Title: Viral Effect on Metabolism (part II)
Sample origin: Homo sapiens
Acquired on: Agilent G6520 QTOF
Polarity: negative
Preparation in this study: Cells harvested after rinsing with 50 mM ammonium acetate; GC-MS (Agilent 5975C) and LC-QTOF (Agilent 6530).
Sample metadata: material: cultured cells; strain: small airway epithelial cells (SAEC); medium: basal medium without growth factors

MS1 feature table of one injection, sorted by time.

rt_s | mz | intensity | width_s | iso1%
211 | 358.241 | 1.6e3 | 15 | 34
211 | 131.031 | 1.6e3 | 18 | -
211 | 339.202 | 1.3e3 | 22 | -
212 | 365.265 | 2.2e3 | 23 | -
212 | 314.108 | 1.3e3 | 7 | -
212 | 169.066 | 1.0e3 | 9 | -
212 | 322.218 | 1.0e3 | 5 | -
213 | 477.323 | 2.6e3 | 13 | 38
213 | 881.516 | 1.9e3 | 19 | 55
213 | 625.379 | 1.7e3 | 16 | -
213 | 249.149 | 1.1e3 | 11 | -
214 | 286.272 | 2.4e3 | 8 | -
214 | 461.246 | 2.1e3 | 8 | -
214 | 299.258 | 1.5e3 | 17 | -
215 | 843.537 | 2.6e3 | 16 | 48
216 | 495.335 | 3.0e3 | 13 | 39
216 | 329.241 | 2.1e3 | 6 | -
216 | 422.321 | 1.2e3 | 12 | -
216 | 461.303 | 1.1e3 | 9 | -
217 | 303.231 | 2.2e3 | 12 | -
217 | 234.044 | 1.9e3 | 13 | -
217 | 510.352 | 1.8e3 | 12 | -
217 | 508.297 | 1.1e3 | 15 | -
217 | 295.125 | 1.0e3 | 10 | -
218 | 369.110 | 1.1e3 | 8 | -
218 | 323.216 | 9.9e2 | 15 | -
219 | 850.568 | 1.1e3 | 13 | -
220 | 855.500 | 2.5e3 | 16 | 57
220 | 817.523 | 1.6e3 | 15 | -
221 | 301.221 | 1.0e3 | 19 | -
224 | 181.065 | 3.1e3 | 29 | -
224 | 829.485 | 2.1e3 | 16 | 51
224 | 277.215 | 1.6e3 | 11 | -
224 | 972.577 | 1.5e3 | 13 | 39
224 | 537.317 | 1.5e3 | 18 | 39
224 | 974.592 | 1.2e3 | 13 | -
225 | 467.303 | 3.3e3 | 13 | 36
225 | 795.533 | 3.1e3 | 14 | 38
225 | 449.292 | 2.9e3 | 13 | 33
225 | 267.232 | 1.9e3 | 15 | -
225 | 271.226 | 1.8e3 | 37 | -
225 | 901.545 | 1.1e3 | 11 | 52
225 | 394.292 | 1.1e3 | 18 | -
225 | 220.067 | 1.1e3 | 13 | -
226 | 299.254 | 1.5e3 | 6 | -
226 | 174.043 | 1.1e3 | 11 | -
226 | 879.556 | 9.9e2 | 13 | -
227 | 597.338 | 1.4e3 | 16 | -
227 | 791.508 | 1.2e3 | 14 | 59
227 | 282.038 | 1.1e3 | 13 | -
228 | 903.558 | 1.7e3 | 17 | 58
228 | 293.182 | 1.6e3 | 7 | -
229 | 781.484 | 3.3e3 | 15 | 51
229 | 547.170 | 2.9e3 | 20 | 26
229 | 85.030 | 2.7e3 | 58 | -
229 | 107.035 | 2.5e3 | 20 | -
229 | 184.060 | 1.7e3 | 18 | -
229 | 358.239 | 1.2e3 | 16 | -
229 | 709.221 | 1.1e3 | 26 | -
230 | 311.157 | 3.0e3 | 30 | -
230 | 369.114 | 3.0e3 | 20 | -
230 | 547.166 | 2.7e3 | 18 | 28
230 | 803.468 | 1.5e3 | 18 | -
230 | 95.014 | 1.5e3 | 21 | -
230 | 132.997 | 9.8e2 | 85 | -
231 | 212.070 | 1.9e3 | 30 | -
232 | 251.201 | 2.6e3 | 17 | -
232 | 400.115 | 2.6e3 | 29 | -
232 | 413.126 | 2.5e3 | 32 | -
232 | 531.271 | 1.7e3 | 19 | -
232 | 125.017 | 1.5e3 | 41 | -
232 | 777.453 | 1.1e3 | 14 | -
233 | 131.034 | 2.9e3 | 32 | -
234 | 149.045 | 2.4e3 | 31 | -
234 | 344.153 | 2.2e3 | 14 | -
234 | 473.200 | 2.2e3 | 49 | -
234 | 273.104 | 1.4e3 | 28 | -
234 | 379.250 | 1.2e3 | 8 | -
234 | 433.287 | 1.1e3 | 22 | -
234 | 87.009 | 1.0e3 | 28 | -
235 | 398.119 | 3.2e3 | 25 | -
235 | 239.125 | 2.0e3 | 9 | -
235 | 361.006 | 1.3e3 | 25 | -
235 | 230.988 | 1.3e3 | 27 | -
235 | 351.095 | 1.2e3 | 17 | -
235 | 561.169 | 1.1e3 | 12 | -
235 | 261.060 | 1.0e3 | 20 | -
236 | 528.161 | 2.5e3 | 24 | -
236 | 447.135 | 1.6e3 | 16 | -
236 | 851.406 | 1.6e3 | 18 | 42
236 | 214.050 | 1.4e3 | 80 | -
236 | 365.267 | 1.0e3 | 4 | -
237 | 70.067 | 2.1e3 | 57 | -
237 | 357.184 | 1.7e3 | 16 | -
237 | 184.059 | 1.6e3 | 30 | -
237 | 497.147 | 1.5e3 | 54 | -
237 | 427.125 | 1.0e3 | 24 | -
238 | 700.527 | 1.7e3 | 33 | -
238 | 278.124 | 1.1e3 | 16 | -
239 | 315.253 | 2.1e3 | 56 | -
